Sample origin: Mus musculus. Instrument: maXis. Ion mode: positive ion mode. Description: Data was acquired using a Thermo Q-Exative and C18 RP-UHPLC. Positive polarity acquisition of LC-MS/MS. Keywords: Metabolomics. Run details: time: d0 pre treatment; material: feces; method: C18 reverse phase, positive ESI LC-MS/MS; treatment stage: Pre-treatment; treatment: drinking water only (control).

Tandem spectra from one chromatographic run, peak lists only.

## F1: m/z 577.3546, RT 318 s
strong (>30%): 505.3335 577.3561
medium (5-30%): 129.1107 133.1055 176.1177 324.0818 340.2104 374.8538 436.3455 437.1432 469.0959 475.4638 493.1375 506.3369

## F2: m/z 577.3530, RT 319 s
strong (>30%): 505.3351 577.3550
medium (5-30%): 129.1021 357.2224 448.4414 506.3378
weak (<5%): 313.1915 354.8779 356.8467 413.8371 445.9233 447.4064 474.0385 566.2953

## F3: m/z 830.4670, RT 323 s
strong (>30%): 244.1295 333.1790
medium (5-30%): 120.0796 121.0981 129.1020 173.1294 201.1284 226.1184 233.1322 245.1281 287.1780 334.1835 357.2121 474.2603

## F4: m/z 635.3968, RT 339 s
strong (>30%): 563.3770 635.3963
medium (5-30%): 564.3782
weak (<5%): 84.0818 412.9682 431.3476 453.4780 454.3632 498.7777 505.0530 546.7681 563.4512 565.3795 619.0344

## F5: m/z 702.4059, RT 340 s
strong (>30%): 333.1811
medium (5-30%): 287.1732 334.1836 474.2603 587.3401
weak (<5%): 116.0710 229.1551 243.1486 288.1811 315.1692 402.2414 446.2623 475.2618 588.3442

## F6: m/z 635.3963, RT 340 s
strong (>30%): 635.3978
medium (5-30%): 563.3777 564.3789
weak (<5%): 133.0298 286.8427 287.9008 296.2687 386.1642 396.6620 570.2520 572.8333 617.2897 619.3610 626.8690

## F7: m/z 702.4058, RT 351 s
strong (>30%): 333.1808
medium (5-30%): 229.1556 287.1754 334.1836 335.1863 446.2650 474.2597 587.3445
weak (<5%): 158.1159 159.1083 288.1794 297.1575 315.1741 475.2607

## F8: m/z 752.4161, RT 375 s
strong (>30%): 129.1041 159.0920 201.1239 229.1187 231.0810 244.0934 248.1061 284.1631 286.1400 298.1054 341.1296 342.2034 456.1550 474.1655

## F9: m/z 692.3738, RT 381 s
strong (>30%): 692.3726
medium (5-30%): 91.0936 324.2036 365.1831 372.1606 473.9047 493.2216 510.9047 549.8126 556.5361 563.3618 575.1292 613.3499 630.1935

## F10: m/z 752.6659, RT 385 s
strong (>30%): 86.0970 129.1029 159.0935 200.1056 201.1238 229.1183 231.0800 244.0921 286.1405 456.1556 474.1670
medium (5-30%): 101.0698 298.1043 315.1305

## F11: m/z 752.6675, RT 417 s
strong (>30%): 86.0973 129.1030 200.1033 201.1228 213.0684 229.1174 231.0798 244.0941 248.1036 284.1638 286.1389 298.1015 315.1300 474.1668

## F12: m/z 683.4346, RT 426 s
strong (>30%): 683.4315
medium (5-30%): 488.7990
weak (<5%): 165.0406 220.9412 227.0223 429.4055 434.8604 437.3512 485.1973 493.7693 503.3214 519.1700 526.8304 645.8956

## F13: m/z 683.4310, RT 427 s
strong (>30%): 683.4335
weak (<5%): 136.0806 237.1429 326.1717 379.2158 405.9650 422.8763 429.8916 442.7850 464.8988 511.9253 590.7714 629.8193 643.2861

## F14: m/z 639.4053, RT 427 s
strong (>30%): 639.4066
medium (5-30%): 156.0490 276.1204
weak (<5%): 172.0732 186.0876 272.1541 352.8551 375.2475 397.8271 407.2197 510.4959 553.2973 592.4492 636.9086

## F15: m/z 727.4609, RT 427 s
strong (>30%): 727.4604
medium (5-30%): 340.8818 344.9164 355.1891 410.8260 413.8819 424.8367 440.8253 452.7799 469.4962 625.3919 673.7446 678.6815 698.0786

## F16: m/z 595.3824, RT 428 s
strong (>30%): 595.3818
weak (<5%): 84.0828 116.0696 155.0694 177.0847 216.1029 272.1706 286.1347 332.8586 339.1847 421.3285 434.2843 453.9653 509.2743

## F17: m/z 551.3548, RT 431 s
strong (>30%): 551.3547
medium (5-30%): 141.0744 157.0439 171.0650 226.0797 270.2259 312.8857 339.2208 345.2395 357.2264 452.9872 465.2539
weak (<5%): 95.0868 287.0111

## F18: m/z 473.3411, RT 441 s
strong (>30%): 473.3445
medium (5-30%): 137.0612 147.1044 171.1150 221.9620 253.0035 263.9172 267.0136 272.8896 299.0232 337.8937 356.2318 405.8212 429.9003

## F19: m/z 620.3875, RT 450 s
strong (>30%): 393.9664 455.9822 477.9875 540.0051 558.0181
medium (5-30%): 287.9421 291.9358 353.9583 413.9745 415.9758 457.9844 475.9960 541.0091 620.3928

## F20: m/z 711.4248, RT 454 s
strong (>30%): 711.4243
medium (5-30%): 142.9365 240.9142 309.1452 394.8456 524.8112 528.2963 548.7740 632.7067 651.4197 673.1001 678.8942 708.9673 709.4558

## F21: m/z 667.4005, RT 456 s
strong (>30%): 667.3998
medium (5-30%): 169.0590 212.8987 243.1131 330.9175 348.2215 377.3562 496.3084 500.7648 533.7203 591.7385 602.7596 664.4018 664.4731

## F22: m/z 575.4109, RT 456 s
strong (>30%): 575.4122
medium (5-30%): 86.0981 115.0737 129.1030 143.1125 147.1164 232.1309 249.1228 282.1220 327.2931 342.9074 344.1823 345.2379 444.7997

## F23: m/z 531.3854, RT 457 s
strong (>30%): 531.3868
medium (5-30%): 108.0860 120.9844 169.0641 178.1153 185.0856 270.9225 272.9189 281.0343 357.2265 386.4778 405.8329 447.8342 483.1632

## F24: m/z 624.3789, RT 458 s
strong (>30%): 622.0288
medium (5-30%): 393.9703 413.9791 475.9922 477.9906 540.0059 558.0176
weak (<5%): 125.9914 311.9482 351.9591 415.9722 455.9901 559.0202 624.3837

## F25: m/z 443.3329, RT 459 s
strong (>30%): 443.3348
medium (5-30%): 112.0486 123.1148 173.1310 202.9920 269.1356 273.0273 317.1658 327.0916 359.2659 375.4393 391.1937 395.2224 432.4717

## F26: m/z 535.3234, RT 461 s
strong (>30%): 535.3257
medium (5-30%): 135.0045 155.0328 164.9180 168.0679 199.0565 234.0855 298.9337 303.1823 362.1885 433.7751 467.3069 489.3225 532.3909

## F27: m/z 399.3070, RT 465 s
strong (>30%): 399.3082
medium (5-30%): 112.0823 151.0779 179.0133 191.0011 205.0791 223.9953 227.1210 248.9314 279.2112 280.1054 295.0965 324.3363 330.8922

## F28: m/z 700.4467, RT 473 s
strong (>30%): 327.2260 700.4451
medium (5-30%): 105.0692 217.0872 269.0864 371.2167 373.2329 374.2357 418.6518 519.7908 551.8984 645.7037 671.9348 671.9709

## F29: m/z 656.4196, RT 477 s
strong (>30%): 656.4181
medium (5-30%): 120.0832 131.0699 201.1270 237.1461 298.9543 327.2233 328.2334 351.2625 436.1579 447.7309 507.3166 623.3887 628.4285

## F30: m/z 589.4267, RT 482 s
strong (>30%): 589.4257
medium (5-30%): 131.0334 178.9760 219.0600 289.2586 316.9817 319.2616 339.1480 382.8208 390.8611 392.8192 401.1409 472.8236 561.6788

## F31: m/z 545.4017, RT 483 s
strong (>30%): 545.4027
medium (5-30%): 130.0998 200.9239 223.1362 233.0888 245.0852 267.9693 327.2325 332.2422 344.8869 387.1464 394.8786 538.6362 543.3802

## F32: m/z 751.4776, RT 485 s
strong (>30%): 189.0863 201.1277 231.0789 244.0950 342.2118 474.1643 751.4819
medium (5-30%): 86.0969 129.1021 187.1452 203.0818 225.1391 229.1235 248.1036

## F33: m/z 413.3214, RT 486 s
strong (>30%): 413.3216
medium (5-30%): 90.9760 109.1032 165.1631 222.9046 249.1444 300.8808 318.1694 319.0272 327.0700 348.2696 355.1442 372.2643 409.7897

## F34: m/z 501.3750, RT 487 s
strong (>30%): 501.3737
medium (5-30%): 158.9668 171.1121 185.0910 189.0581 226.9576 230.0576 300.8841 327.2318 329.1766 335.2238 412.8191 420.8438 490.3033

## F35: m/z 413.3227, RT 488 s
strong (>30%): 413.3231
medium (5-30%): 111.1183 168.1013 174.0529 189.1621 193.0036 239.1892 252.9019 301.1485 325.0597 327.1957 337.2031 345.2429 370.2265

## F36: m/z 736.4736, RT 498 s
strong (>30%): 736.4747
medium (5-30%): 117.0956 134.9998 175.1341 191.1164 201.1212 213.0813 262.9199 411.2411 437.2804 503.2766 511.3452 579.3417 734.5428

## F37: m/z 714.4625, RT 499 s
strong (>30%): 714.4633
medium (5-30%): 144.0628 172.1409 177.1058 233.1677 268.1482 340.9588 352.8662 374.2536 383.7157 678.4639 685.4359 707.1154 711.3932

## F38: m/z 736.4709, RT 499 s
strong (>30%): 736.4742
medium (5-30%): 86.0998 129.1108 270.9748 345.1711 353.3070 360.8501 368.8659 378.8596 447.3017 620.0540 628.3932 707.4821 707.9644

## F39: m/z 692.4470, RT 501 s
strong (>30%): 692.4464
medium (5-30%): 103.0414 137.1379 175.1300 218.9365 222.9106 259.1142 301.2065 314.1989 366.8759 447.2894 448.8253 551.3243 663.9674

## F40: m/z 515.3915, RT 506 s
strong (>30%): 515.3901
medium (5-30%): 175.0379 221.1422 236.1033 256.2696 257.2647 272.9781 274.2686 327.2381 362.8205 397.2447 446.1885 467.1823 470.3803

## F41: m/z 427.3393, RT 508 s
strong (>30%): 427.3389
medium (5-30%): 121.1115 128.0965 145.1077 161.0932 189.0938 276.1141 280.0657 282.2324 301.2067 324.3268 324.3652 392.9615 425.2864

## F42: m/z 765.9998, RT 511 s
strong (>30%): 765.9939
medium (5-30%): 118.0982 175.1328 339.1815 369.2103 378.8642 472.1069 576.8239 587.8044 618.6896 626.7758 732.9932 736.5119 743.8079

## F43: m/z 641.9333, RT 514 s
strong (>30%): 641.9341
medium (5-30%): 135.0068 180.0867 230.1179 230.1511 239.0325 281.8748 327.2324 329.2054 343.0361 390.8584 466.1900 572.6434 640.4132

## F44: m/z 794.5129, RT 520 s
strong (>30%): 389.2484 794.5175
medium (5-30%): 99.0825 139.0207 170.9979 175.1299 186.1257 233.1739 297.1147 302.8647 373.2392 489.2695 519.3014 625.5413

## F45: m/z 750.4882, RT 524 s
strong (>30%): 750.4903
medium (5-30%): 150.1363 181.0888 203.1792 285.8105 327.3078 353.1657 362.8095 549.2963 611.1079 617.6615 621.4122 742.5885 747.8213

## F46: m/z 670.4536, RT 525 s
strong (>30%): 670.4531
medium (5-30%): 125.0082 188.0975 196.0428 205.1138 274.9595 334.9444 389.2495 423.2249 426.2321 496.3270 505.3318 628.3549 668.3983

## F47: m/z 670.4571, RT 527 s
strong (>30%): 670.4577
medium (5-30%): 151.0708 157.1215 218.9368 242.8503 313.1995 329.2530 333.2728 362.2231 497.2885 550.8866 623.4312 640.9250 668.8992

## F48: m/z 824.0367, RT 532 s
strong (>30%): 99.0806 133.0897 294.0356 302.9412 443.9033 794.5352 794.5912 824.0354
medium (5-30%): 117.0914 137.1124 527.8354 652.2577 726.5379 791.0088

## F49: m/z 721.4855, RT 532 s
strong (>30%): 721.4881
medium (5-30%): 107.9725 108.0861 255.0536 299.0233 300.8135 359.1936 442.7271 473.3041 538.7799 663.7671 718.1251 718.4628 719.4854

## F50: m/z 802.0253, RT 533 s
strong (>30%): 802.0267
medium (5-30%): 98.9817 265.9265 360.9827 361.1753 368.9045 477.2087 521.8054 606.6633 660.6667 767.4798 773.0246 799.4835 800.0077

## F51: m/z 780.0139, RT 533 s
strong (>30%): 780.0134
medium (5-30%): 162.9048 199.1303 284.8097 319.2903 320.8516 371.2180 373.2256 410.8305 722.1408 737.4775 741.8081 751.0040 772.8699

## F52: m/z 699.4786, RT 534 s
strong (>30%): 699.4736
medium (5-30%): 117.0957 144.0797 156.9518 158.1371 167.0283 175.1313 327.1816 363.1501 429.2886 458.1514 505.3291 514.7994 685.0306

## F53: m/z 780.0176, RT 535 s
strong (>30%): 780.0154
medium (5-30%): 108.0923 117.0914 121.0283 164.9231 177.1219 190.0818 273.0176 299.1434 400.9660 431.2903 638.8974 713.4367 722.4653

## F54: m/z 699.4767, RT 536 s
strong (>30%): 699.4747
medium (5-30%): 305.1629
weak (<5%): 100.0863 175.0300 226.9589 262.8781 276.0280 301.2168 389.2676 395.2818 417.2661 454.2408 563.3604 660.9678

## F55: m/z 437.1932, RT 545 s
strong (>30%): 437.1938
medium (5-30%): 136.0599 145.0836 157.0814 184.8907 201.8635 203.0686 207.0997 220.0704 238.0839 244.0563 345.2076 354.0027 393.2412

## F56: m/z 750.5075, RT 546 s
strong (>30%): 437.1964 750.5054
medium (5-30%): 144.0797 188.0972 354.2010 367.6989 403.2342 571.9399 615.8935 634.9089 672.0331 680.9315 747.6019 748.4011

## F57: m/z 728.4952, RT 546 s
strong (>30%): 728.4942
medium (5-30%): 506.3341 685.4318
weak (<5%): 112.8898 152.0544 235.0690 261.1470 315.2041 447.3082 505.3977 647.4125 679.4716 699.9555 706.4185

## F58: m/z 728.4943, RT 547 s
strong (>30%): 728.4963
medium (5-30%): 133.0850
weak (<5%): 177.1060 215.1521 313.1990 329.2345 343.2425 361.2206 396.2350 505.3293 592.3771 621.4053 679.4669 726.4227

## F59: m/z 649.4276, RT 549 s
strong (>30%): 103.0414 166.0934 184.8911 260.1072 330.1947 338.0983 353.2364 398.7319 410.2625 437.9212 591.8837 632.9168 637.5615 647.7305

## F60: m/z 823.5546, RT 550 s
strong (>30%): 823.5548
medium (5-30%): 87.0470 229.0157 278.0399 284.8109 307.1039 317.2014 331.2250 343.2167 424.2350 463.2718 550.4846 820.8643 821.5454

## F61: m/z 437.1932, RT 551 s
strong (>30%): 135.0022 163.0006 165.0942 184.8876 242.2902 243.1410 255.1709 270.3185 271.1681 274.1355 301.1479 301.2123 345.1456 437.1926

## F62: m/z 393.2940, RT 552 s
strong (>30%): 149.0234 393.2930
medium (5-30%): 105.0013 123.0854 145.9483 150.0259 183.0294 188.0823 206.1182 247.0983 328.8392 345.3077 351.2416 366.1542

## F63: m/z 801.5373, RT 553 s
strong (>30%): 801.5366
medium (5-30%): 162.9113 215.1420 310.1786 402.2341 447.2612 455.2425 502.1326 533.3310 549.3946 650.4568 659.2576 798.1982 799.4761

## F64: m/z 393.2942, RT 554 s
strong (>30%): 149.0231
medium (5-30%): 97.0659 111.9027 127.0223 132.0587 161.9056 184.8876 241.1935 281.1641 301.2149 349.2342 391.2054 391.2754 393.2939

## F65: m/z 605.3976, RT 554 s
strong (>30%): 184.8844 605.3936
medium (5-30%): 97.0307 171.1061 184.0717 331.2047 424.2731 433.2714 448.3003 460.8074 490.2960 498.7928 505.3201 603.4730

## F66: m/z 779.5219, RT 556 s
strong (>30%): 779.5261
medium (5-30%): 80.9512 124.0801 284.8199 298.0394 375.2437 389.2482 717.1765 776.1520 776.5002 776.8405 777.1764 777.5401 777.5842

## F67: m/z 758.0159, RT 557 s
strong (>30%): 758.0106
medium (5-30%): 621.4200 755.4471
weak (<5%): 157.1265 173.0782 175.1313 184.8955 255.0510 291.2135 349.1797 461.7796 505.3374 698.4582 711.0796

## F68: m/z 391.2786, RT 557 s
strong (>30%): 149.0232 389.2452
medium (5-30%): 80.9472 150.0256 151.0300 185.1039 190.8949 204.0991 244.8528 279.1531 296.0918 389.2973 389.3335 391.2785

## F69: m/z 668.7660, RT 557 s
strong (>30%): 668.7639
medium (5-30%): 87.0814 175.1283 177.1123 179.1153 221.0042 246.1454 284.8640 289.1377 328.9861 363.1883 447.2855 553.3168 647.7554

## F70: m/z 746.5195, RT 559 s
strong (>30%): 117.0911 157.1197 175.1327 177.1103 233.1733 447.2879 503.3219 505.3211 563.3643 679.4506 687.7737 735.4685 737.5069 744.4723

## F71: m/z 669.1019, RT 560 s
strong (>30%): 669.1028
medium (5-30%): 166.0902 174.1168 184.8845 191.1036 327.8151 351.7324 364.2268 518.2957 536.0136 542.3607 563.3707 622.3967 667.3998

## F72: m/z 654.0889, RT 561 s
strong (>30%): 654.0932
medium (5-30%): 108.0891 117.0909 175.1283 184.8903 186.1211 331.1999 360.7145 418.2432 447.7727 534.3392 547.3351 554.8672 635.6439

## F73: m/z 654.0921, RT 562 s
strong (>30%): 654.0905
medium (5-30%): 87.0465 164.9265 186.1211 349.1812 447.7696 461.2539 476.2877 483.2914 495.8295 505.3337 593.3972 605.8785 650.7536

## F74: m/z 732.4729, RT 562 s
strong (>30%): 732.4728
medium (5-30%): 101.0562 108.0849 117.0895 144.0806 146.0919 158.9590 195.1064 433.2408 490.2897 498.8087 505.3254 577.8395 623.3783

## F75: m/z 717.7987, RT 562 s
strong (>30%): 717.7950
medium (5-30%): 89.0639 133.0859 301.9733 389.2734 403.2435 408.2514 435.2485 461.2724 461.3350 463.2884 468.7966 613.6296 715.7587

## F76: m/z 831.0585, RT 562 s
strong (>30%): 831.0567
medium (5-30%): 117.0923 226.9528 244.1635 263.1818 286.9040 343.7769 419.2590 622.9026 732.1401 786.4778 824.0973 825.5646 829.3645

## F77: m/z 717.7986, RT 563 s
strong (>30%): 717.7930
medium (5-30%): 97.0597 102.0679 122.0702 177.1121 330.8562 342.7732 380.7233 411.7452 420.7654 447.2844 491.3951 497.3210 526.3177

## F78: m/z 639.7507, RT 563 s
strong (>30%): 639.7501
medium (5-30%): 173.0802 184.8837 186.1183 329.1805 366.1603 389.2489 395.0248 425.2465 447.2828 454.2913 467.3363 506.3536 522.2994

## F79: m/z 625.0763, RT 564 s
strong (>30%): 622.0208 623.0250
medium (5-30%): 393.9699 413.9771 455.9815 539.9993 541.0051 558.0070 623.3777 625.0721
weak (<5%): 175.1337 415.9758 475.9891 477.9849

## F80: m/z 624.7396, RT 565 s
strong (>30%): 622.0229
medium (5-30%): 351.9530 477.9858 540.0004 623.0278 624.7392
weak (<5%): 329.9554 393.9686 413.9741 415.9662 455.9828 475.9926 540.9973 558.0092

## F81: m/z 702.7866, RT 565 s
strong (>30%): 702.7854
medium (5-30%): 115.0726 184.8848 245.1465 322.1813 357.1930 417.2740 418.2573 538.8478 577.3602 611.0667 619.4344 665.4407 697.1672

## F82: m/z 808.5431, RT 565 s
strong (>30%): 808.5421
medium (5-30%): 99.0776 150.0981 184.8855 186.1200 364.9670 491.2982 499.8126 607.4077 665.4739 756.4692 763.5280 766.2165 795.5017

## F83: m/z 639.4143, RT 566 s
strong (>30%): 184.8835 380.2418 388.9989 396.2507 413.2715 415.2215 442.7390 487.9771 541.8284 547.3769 586.8921 610.0616 637.4244 639.4143

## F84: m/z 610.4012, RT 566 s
strong (>30%): 610.3972
medium (5-30%): 108.0912 117.0880 255.0509 280.1958 371.1876 373.2279 389.2336 402.8949 493.2979 509.2927 526.8391 549.2809 555.3442

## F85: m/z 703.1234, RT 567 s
strong (>30%): 703.1228
medium (5-30%): 115.0790 133.0859 184.8875 257.1155 322.2028 374.7234 389.2453 447.2947 491.7986 505.3369 549.3555 563.3488 699.0231

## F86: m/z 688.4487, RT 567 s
strong (>30%): 688.4464
medium (5-30%): 108.0865 144.0734 179.1152 184.8820 231.1362 410.7618 433.2782 435.2419 440.2290 452.8011 453.2920 467.7966 621.4163

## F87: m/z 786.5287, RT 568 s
strong (>30%): 786.5287
medium (5-30%): 117.0914 175.1328 447.2874
weak (<5%): 87.0461 99.0815 115.0747 232.1224 360.1823 389.2518 505.3366 766.3209 766.5080 766.8220

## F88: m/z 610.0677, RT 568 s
strong (>30%): 184.8876 610.0597
medium (5-30%): 134.0877 197.1191 254.1467 313.1957 405.2324 418.2694 518.3408 526.3508 566.3582 584.4048 603.3952 606.1426

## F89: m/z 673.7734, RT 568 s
strong (>30%): 673.7694
medium (5-30%): 89.0607 133.0860 215.1241 313.2009 385.7865 405.2344 447.2691 454.7870 476.7823 549.7001 583.3768 671.4246 672.2064

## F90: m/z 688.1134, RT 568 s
strong (>30%): 688.1140
medium (5-30%): 103.0395 108.0858 115.0773 325.1820 393.2039 447.2854 453.2960 475.2686 476.3007 477.2965 606.4021 669.3875 686.4268

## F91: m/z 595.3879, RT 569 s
strong (>30%): 595.3853
medium (5-30%): 103.0383 117.0887 184.9946 245.8458 313.1922 342.2185 364.7315 379.2392 438.7948 446.2744 569.8581 580.3366 592.6552
